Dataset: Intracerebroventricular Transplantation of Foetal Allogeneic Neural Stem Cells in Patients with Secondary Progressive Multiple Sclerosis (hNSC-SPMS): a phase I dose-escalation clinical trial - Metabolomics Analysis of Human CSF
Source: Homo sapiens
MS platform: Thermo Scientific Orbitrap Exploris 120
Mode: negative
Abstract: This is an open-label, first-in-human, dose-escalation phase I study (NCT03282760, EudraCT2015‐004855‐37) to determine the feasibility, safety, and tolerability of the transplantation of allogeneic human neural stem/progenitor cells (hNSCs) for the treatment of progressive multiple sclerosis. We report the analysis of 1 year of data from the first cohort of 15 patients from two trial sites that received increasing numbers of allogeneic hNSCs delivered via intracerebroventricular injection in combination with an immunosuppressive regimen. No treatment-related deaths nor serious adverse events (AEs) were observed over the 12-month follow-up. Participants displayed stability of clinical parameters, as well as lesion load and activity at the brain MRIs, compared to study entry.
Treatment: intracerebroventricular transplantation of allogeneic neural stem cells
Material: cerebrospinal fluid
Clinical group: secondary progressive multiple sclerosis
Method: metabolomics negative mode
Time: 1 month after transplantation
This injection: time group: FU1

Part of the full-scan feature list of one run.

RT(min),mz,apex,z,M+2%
0.83,131.0826,8.4e4,-,-
0.83,562.7987,8.3e4,-,-
0.83,408.8546,8.2e4,-,-
0.84,310.9350,1.2e6,-,-
0.84,392.9380,9.1e5,-,-
0.84,376.9066,7.8e5,1,-
0.84,458.9098,7.2e5,-,-
0.84,416.8992,5.5e5,-,-
0.84,188.9393,4.8e5,-,-
0.84,244.9631,4.7e5,-,-
0.84,482.8711,4.3e5,-,-
0.84,498.9024,4.3e5,-,-
0.84,334.8962,4.1e5,-,-
0.84,286.9164,3.6e5,-,-
0.84,338.9298,3.3e5,-,-
0.84,612.7965,2.7e5,-,-
0.84,368.9194,2.6e5,-,-
0.84,408.9119,2.3e5,-,-
0.84,392.8807,2.1e5,-,-
0.84,460.9254,2.0e5,-,-
0.84,546.8247,1.9e5,-,-
0.84,474.8836,1.9e5,-,-
0.84,432.8732,1.8e5,-,-
0.84,440.8604,1.8e5,-,-
0.84,734.7921,1.6e5,-,-
0.84,296.9193,1.6e5,-,-
0.84,652.7891,1.6e5,-,-
0.84,444.8943,1.6e5,-,-
0.84,344.9323,1.6e5,-,-
0.84,498.8449,1.5e5,-,-
0.84,144.9754,1.4e5,-,-
0.84,604.8092,1.4e5,-,-
0.84,628.7705,1.1e5,-,-
0.84,734.7350,7.4e4,-,-
0.84,146.0347,7.0e4,-,-
0.84,840.6986,6.7e4,-,-
0.84,206.9289,6.7e4,-,-
0.84,162.9601,1.2e6,-,-
0.84,228.9318,9.6e5,-,-
0.84,190.9550,4.8e5,-,-
0.84,400.8678,3.7e5,-,-
0.84,268.9244,3.3e5,-,-
0.84,326.9089,2.6e5,-,-
0.84,378.9223,2.5e5,-,-
0.84,294.9036,2.3e5,-,-
0.84,256.9267,2.0e5,-,-
0.84,304.9399,1.9e5,-,-
0.84,328.9012,1.6e5,-,-
0.84,538.8373,1.4e5,-,-
0.84,178.9340,1.3e5,-,-
0.84,286.8905,1.2e5,-,-
0.84,362.8910,1.1e5,-,-
0.84,350.8700,1.1e5,-,-
0.84,312.9142,8.9e4,-,-
0.84,540.8299,8.2e4,-,-
0.84,76.9590,8.2e4,-,-
0.84,456.8346,8.1e4,-,-
0.84,264.9263,7.9e4,-,-
0.84,367.8819,7.8e4,-,-
0.84,218.9499,7.2e4,-,-
0.84,288.8875,6.7e4,-,-
0.85,222.9368,3.8e5,-,-
0.85,244.9058,1.8e5,-,-
0.85,368.8935,1.5e5,-,-
0.85,206.9499,1.4e5,-,-
0.85,410.9039,1.2e5,-,-
0.85,246.8979,1.1e5,-,-
0.85,416.8419,8.4e4,-,-
0.85,131.0350,7.3e4,-,-
0.85,230.9475,6.6e4,-,-
0.85,346.9292,6.6e4,-,-
0.85,262.9293,2.7e5,-,-
0.85,184.9680,9.4e4,-,-
0.85,156.9650,8.9e4,-,-
0.85,113.0244,8.8e4,-,-
0.85,180.9521,7.0e4,-,-
0.86,224.9338,1.2e5,-,-
0.86,220.9187,9.5e4,-,-
0.86,166.9574,8.6e4,-,-
0.86,306.9369,7.7e4,-,-
0.86,180.9262,2.6e5,-,-
0.86,140.9782,1.5e5,-,-
0.86,182.9232,9.2e4,-,-
0.87,191.0197,1.7e5,-,-
0.87,122.9676,2.2e5,-,-
0.87,74.9619,2.0e5,-,-
0.87,87.0088,1.2e5,-,-
0.87,148.0438,7.1e4,-,-
0.89,151.0262,3.1e5,-,-
0.89,262.0697,2.2e5,-,-
0.89,284.0516,8.5e4,-,-
0.89,96.9697,1.7e5,-,-
0.89,202.0486,1.3e5,-,-
0.89,135.0313,1.1e5,-,-
0.90,243.0622,6.5e5,1,-
0.90,279.0390,2.4e5,-,-
0.90,131.0714,1.3e5,-,-
0.90,281.0361,6.7e4,-,-
0.90,212.0904,3.7e5,1,-
0.90,170.0799,2.2e5,-,-
0.90,115.0401,1.8e5,-,-
0.90,252.0829,8.9e4,-,-
0.90,188.0459,8.7e4,-,-
0.90,198.0747,8.7e4,-,-
0.92,120.0316,2.0e5,-,-
0.93,117.9287,1.6e5,-,-
0.93,121.0296,7.4e4,-,-
0.94,91.0221,1.7e5,-,-
0.94,93.0207,1.0e5,-,-
0.94,98.0248,2.1e5,-,-
0.94,135.8948,8.4e4,-,-
0.96,194.9059,5.3e5,-,-
0.96,195.9059,7.5e4,-,-
0.97,134.8947,7.3e5,-,-
0.97,126.9647,5.3e5,-,-
0.97,136.8917,2.3e5,-,-
0.97,193.9631,1.1e5,-,-
1.00,159.0150,1.4e5,-,-
1.01,117.9287,1.8e5,-,-
1.06,203.0822,2.6e5,-,-
1.06,120.0316,2.2e5,-,-
1.06,98.0248,1.7e5,-,-
1.06,113.0244,7.2e4,-,-
1.07,129.0557,4.4e5,1,-
1.07,92.9280,1.5e5,-,-
1.07,93.0207,1.1e5,-,-
1.07,109.0408,8.5e4,-,-
1.09,91.0221,1.3e5,-,-
1.10,94.9251,9.8e4,-,-
1.11,126.9647,5.1e5,-,-
1.12,113.0244,7.0e4,-,-
1.12,96.9601,1.8e5,-,-
1.16,91.0221,1.3e5,-,-
1.16,96.9601,1.9e5,-,-
1.20,83.0251,4.9e5,-,-
1.20,98.0248,2.2e5,1,-
1.20,86.0248,1.1e5,-,-
1.20,109.0408,6.9e4,-,-
1.20,164.0717,1.1e6,-,-
1.20,312.8229,7.5e4,-,-
1.22,96.9601,2.0e5,-,-
1.24,172.9942,1.3e5,-,-
1.24,202.9874,2.3e5,-,-
1.27,177.9682,2.1e5,-,-
1.27,91.0221,1.2e5,-,-
1.28,117.9287,2.2e5,-,-
1.29,117.9287,2.3e5,-,-
1.29,177.9682,2.1e5,-,-
1.30,75.0088,1.9e5,-,-
1.31,202.0264,6.9e5,-,-
1.31,134.8947,1.3e5,-,-
1.31,155.0018,1.2e5,-,-
1.32,91.0221,1.2e5,-,-
1.32,176.9811,1.1e5,-,-
1.32,117.0044,6.6e4,-,-
1.33,120.0316,2.1e5,-,-
1.33,177.9682,2.1e5,-,-
1.33,165.0751,1.0e5,-,-
1.34,98.0248,2.0e5,-,-
1.34,91.0221,1.0e5,-,-
1.35,117.9287,2.2e5,-,-
1.35,287.0110,8.8e4,-,-
1.35,159.0150,4.2e5,1,11
1.37,98.0248,2.0e5,-,-
1.37,343.0371,1.1e5,-,-
1.37,222.9767,9.9e4,-,-
1.37,329.0216,6.7e4,-,-
1.37,204.0264,7.4e4,-,-
1.37,117.0194,6.5e4,-,-
1.39,144.9993,7.5e4,-,-
1.39,301.0267,1.6e5,-,-
1.40,161.0126,6.9e4,-,-
1.40,113.0357,7.3e4,-,-
1.41,75.0088,2.2e5,-,-
1.41,98.0248,2.0e5,-,-
1.41,68.0142,1.7e5,-,-
1.42,115.0401,9.2e4,-,-
1.42,126.9647,5.7e5,-,-
1.42,117.9287,2.4e5,-,-
1.42,335.9748,9.2e4,-,-
1.43,236.9923,2.8e5,-,-
1.43,120.0316,2.1e5,-,-
1.43,334.9770,6.7e4,-,-
1.44,203.0231,1.0e6,-,-
1.44,188.0133,1.1e5,-,-
1.45,91.0221,1.2e5,-,-
1.45,174.9547,1.1e5,-,-
1.46,75.0088,2.0e5,-,-
1.46,99.0200,6.6e4,-,-
1.47,75.0088,1.8e5,-,-
1.47,93.0207,1.2e5,-,-
1.47,87.0088,1.0e5,-,-
1.47,120.0316,2.1e5,-,-
1.48,72.0091,6.5e4,-,-
1.52,115.0401,1.1e5,-,-
1.54,91.0221,1.2e5,-,-
1.55,120.0316,2.1e5,-,-
1.55,74.0248,2.3e5,-,-
1.59,120.0316,2.0e5,-,-
1.60,172.9915,1.3e5,-,-
1.60,174.9925,1.6e5,-,-
1.60,155.0018,1.3e5,-,-
1.61,163.8404,8.2e4,-,-
1.62,96.9601,1.3e5,-,-
1.62,93.0207,1.2e5,-,-
1.62,165.8374,7.5e4,-,-
1.62,271.9405,6.5e4,-,-
1.63,126.9051,1.1e5,-,-
1.63,86.0248,1.0e5,-,-
1.63,170.8333,8.3e4,-,-
1.63,124.0404,6.6e4,-,-
1.65,117.9287,1.9e5,-,-
1.67,116.9725,1.3e5,-,-
1.68,126.9647,5.6e5,-,-
1.68,120.0316,2.3e5,-,-
1.68,98.0248,1.9e5,-,-
1.69,91.0221,1.1e5,-,-
1.69,87.0452,8.9e4,-,-
1.70,120.0316,2.1e5,1,-
1.70,115.0513,1.1e5,-,-
1.71,96.9601,1.2e5,-,-
1.71,285.0262,7.3e4,-,-
1.72,126.9647,5.5e5,-,-
1.72,75.0088,2.2e5,-,-
1.73,316.9790,1.0e5,-,-
1.73,351.0160,6.9e4,-,-
1.74,161.0456,2.3e5,-,-
1.74,303.9611,7.5e4,-,-
1.75,202.0264,7.5e5,-,-
1.75,283.0286,5.3e5,1,-
1.75,269.0130,2.8e5,1,16
1.75,134.0472,2.3e5,-,-
1.75,317.9768,1.5e5,-,-
1.75,199.0071,8.3e4,-,-
1.75,365.0316,8.1e4,1,-
1.75,172.9942,3.1e5,1,-
1.75,189.0074,3.0e5,-,-
1.76,158.9391,1.2e5,-,-
1.76,359.0147,1.0e5,-,-
1.76,220.9602,1.7e5,1,-
1.76,247.1187,1.5e5,-,-
1.76,218.0064,1.4e5,-,-
1.76,299.0064,1.3e5,-,-
1.76,241.0830,1.3e5,-,-
1.76,101.0608,9.7e4,-,-
1.76,254.9973,9.0e4,-,-
1.76,277.0598,8.8e4,-,-
1.76,284.9906,7.3e4,-,-
1.77,170.1187,1.1e6,1,-
1.77,106.0411,1.0e5,-,-
1.77,184.0102,7.6e4,-,-
1.77,109.0408,6.9e4,-,-
1.77,344.9990,6.6e4,-,-
1.77,188.9718,1.0e5,-,-
1.78,151.0432,1.8e5,-,-
1.78,271.0701,1.5e5,-,-
1.78,345.0942,1.3e5,-,-
1.78,91.0220,1.3e5,-,-
1.78,375.1660,8.6e4,-,-
1.78,221.9580,2.8e5,1,-
1.78,85.0295,2.1e5,-,-
1.78,212.0023,1.4e5,-,-
1.78,177.9682,3.5e5,-,-
1.78,126.9051,1.8e5,-,-
1.78,176.9703,6.7e4,-,-
1.79,157.0871,4.3e5,1,-
1.79,261.1344,2.4e5,-,-
1.79,213.9638,1.4e5,-,-
1.79,163.8403,1.2e5,-,-
1.79,238.9688,1.1e5,-,-
1.79,165.8374,9.0e4,-,-
1.79,143.0714,8.9e4,-,-
1.79,227.0407,7.6e4,-,-
1.79,222.9556,7.3e4,-,-
1.79,171.0483,1.2e5,-,-
1.79,360.2391,9.2e4,-,-
1.79,151.0402,8.3e4,-,-
1.80,227.0413,2.9e5,-,-
1.80,149.0096,2.3e5,-,-
1.80,207.0121,1.6e5,-,-
1.80,182.0095,7.5e4,-,-
1.80,191.0563,6.5e4,-,-
1.80,168.9894,9.1e5,-,-
1.80,212.9792,4.2e5,-,-
1.80,178.0669,3.0e5,-,-
1.80,186.0561,2.0e5,-,-
1.80,168.0198,1.9e5,-,-
1.80,213.0256,1.6e5,-,-
1.80,174.9547,1.3e5,-,-
1.80,183.0048,1.3e5,-,-
1.80,287.1500,1.2e5,-,-
1.80,169.0870,1.2e5,-,-
1.81,183.1027,4.2e5,-,-
1.81,241.9962,3.5e5,-,-
1.81,185.0747,3.1e5,-,-
1.81,159.1027,2.6e5,-,-
1.81,215.1289,2.6e5,-,-
1.81,165.0557,1.8e5,-,-
1.81,91.0220,1.3e5,-,-
1.81,263.6282,1.3e5,-,-
1.81,221.0820,1.3e6,-,-
1.81,214.1449,3.0e5,-,-
1.81,192.0825,2.2e5,-,-
1.82,162.0197,2.1e5,-,-
1.82,417.2131,1.4e5,-,-
1.82,257.1394,1.1e5,-,-
1.82,236.0962,6.4e5,-,-
1.82,239.0922,5.7e5,-,-
1.82,213.0227,4.9e5,-,-
1.82,301.1657,3.2e5,-,-
1.82,205.0721,1.7e5,-,-
1.82,239.1288,1.2e5,-,-
1.82,269.1395,9.5e4,-,-
1.82,199.0904,8.7e4,-,-
1.82,213.1132,7.0e4,-,-
1.83,148.0404,1.1e6,-,-
1.83,241.0726,7.7e5,2,-
1.83,149.0608,3.8e5,-,-
1.83,115.0765,3.6e5,-,-
1.83,278.9949,3.4e5,-,-
1.83,173.1183,3.0e5,-,-
1.83,245.1394,2.7e5,-,-
1.83,359.1711,1.6e5,-,-
1.83,280.9919,1.4e5,-,-
1.83,243.1238,1.1e5,-,-
1.83,431.2287,7.1e5,1,-
1.83,253.1445,5.6e5,-,-
1.83,249.0778,4.8e5,-,-
1.83,497.1675,4.5e5,-,-
1.83,229.1445,3.9e5,-,-
1.83,228.1605,8.7e5,-,-
1.83,162.0456,3.7e5,-,-
1.83,180.0561,3.6e5,-,-
1.83,243.0696,2.7e5,-,-
1.83,163.0252,2.2e5,-,-
1.83,241.1445,1.6e5,-,-
1.83,303.1449,1.3e5,-,-
1.83,215.0331,1.1e5,-,-
1.83,153.1034,7.7e4,-,-
1.83,122.0246,7.3e4,-,-
1.84,255.0878,6.4e5,2,-
1.84,185.0819,1.6e5,-,-
1.84,157.0691,1.3e5,-,-
1.84,219.0878,1.2e5,-,-
1.84,207.0513,1.1e5,-,-
1.84,207.1026,1.0e5,-,-
1.84,197.1183,9.5e4,-,-
1.84,235.1008,8.5e4,-,-
1.84,247.1373,6.7e4,-,-
1.84,103.0401,3.1e5,-,-
1.84,93.0013,1.1e5,-,-
1.84,113.0245,9.9e4,-,-
1.84,209.0820,9.6e4,-,-
1.84,277.0752,8.0e4,-,-
1.84,82.9542,7.6e4,-,-
1.84,163.0765,6.9e4,-,-
1.85,167.0201,1.3e6,-,-
1.85,285.1343,7.8e5,1,-
1.85,507.2236,7.4e5,-,-
1.85,228.0409,5.9e5,-,-
1.85,253.1082,3.0e5,-,-
1.85,175.0796,1.6e5,-,-
1.85,321.0684,1.3e5,-,-
1.85,94.9806,1.1e5,-,-
1.85,355.0184,9.8e4,-,-
1.85,124.0404,8.0e4,-,-
1.85,243.1601,1.3e6,1,-
1.85,211.0612,1.7e5,-,-
1.85,115.0401,1.5e5,-,-
1.85,387.1813,1.3e5,-,-
1.85,255.1602,1.0e5,-,-
1.85,237.0440,1.0e5,-,-
1.85,177.0951,8.0e4,-,-
1.86,241.0812,3.0e5,-,-
1.86,249.1530,2.1e5,-,-
1.86,225.1245,1.6e5,-,-
1.86,129.0557,1.5e5,-,-
1.86,318.0115,1.4e5,-,-
1.86,87.0088,1.4e5,-,-
1.86,155.0826,1.2e5,-,-
1.86,355.0287,9.5e4,-,-
1.86,377.0761,7.5e4,-,-
1.86,287.0800,3.8e5,-,-
1.86,211.1339,1.5e5,-,-
1.86,278.0507,1.5e5,-,-
1.86,201.1133,1.4e5,-,-
1.86,267.1603,9.5e4,-,-
1.86,367.0317,7.9e4,-,-
1.86,363.0604,6.8e4,-,-
1.86,223.1007,6.6e4,-,-
1.86,331.1400,6.5e4,-,-
1.87,185.1183,9.5e5,1,-
1.87,175.0616,5.4e5,-,-
1.87,300.0435,3.3e5,-,-
1.87,377.0217,1.8e5,1,-
1.87,263.0597,1.2e5,-,-
1.87,381.0474,9.2e4,-,-
1.87,301.0957,6.5e5,-,-
1.87,297.1343,1.3e5,-,-
1.87,356.0162,9.7e4,-,-
